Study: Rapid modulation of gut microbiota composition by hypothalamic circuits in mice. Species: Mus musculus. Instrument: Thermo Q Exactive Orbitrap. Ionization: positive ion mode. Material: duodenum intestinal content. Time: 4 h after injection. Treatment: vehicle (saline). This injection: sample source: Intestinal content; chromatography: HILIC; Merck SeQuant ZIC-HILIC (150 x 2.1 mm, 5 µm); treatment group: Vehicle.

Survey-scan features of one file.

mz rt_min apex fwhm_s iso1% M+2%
718.538 4.84 1.2e5 23 39 -
81.047 4.84 1.1e5 30 - -
316.284 4.84 1.1e5 16 - -
199.144 4.84 9.4e4 16 - -
151.042 4.84 8.8e4 30 - -
144.175 4.84 8.3e4 16 - -
148.090 4.84 7.8e4 23 - -
559.309 4.84 7.8e4 13 - -
179.064 4.84 7.7e4 26 - -
147.077 4.84 7.5e4 20 - -
123.100 4.84 7.2e4 56 - -
211.069 4.84 7.1e4 13 - -
81.064 4.84 4.8e4 121 - -
95.063 4.84 4.6e4 16 - -
458.260 4.84 4.1e4 23 - -
90.055 4.90 1.6e6 166 - -
168.065 4.90 1.3e6 26 10 -
160.133 4.90 9.5e5 13 - -
224.107 4.90 4.2e5 20 - -
150.055 4.90 3.6e5 26 - -
247.129 4.90 3.6e5 16 - -
229.118 4.90 3.6e5 16 - -
229.154 4.90 3.5e5 29 16 -
166.065 4.90 2.5e5 23 - -
148.049 4.90 2.3e5 23 - -
148.048 4.90 2.3e5 16 - -
62.060 4.90 2.1e5 39 - -
428.250 4.90 2.0e5 16 - -
663.334 4.90 2.0e5 23 50 -
503.246 4.90 1.7e5 16 - -
215.139 4.90 1.6e5 55 - -
164.054 4.90 1.3e5 23 - -
520.273 4.90 1.3e5 16 - -
390.321 4.90 1.2e5 20 - -
430.229 4.90 1.1e5 20 - -
188.074 4.90 1.1e5 16 - -
543.313 4.90 9.9e4 16 - -
148.051 4.90 9.4e4 20 - -
542.245 4.90 9.4e4 13 - -
474.256 4.90 9.0e4 13 - -
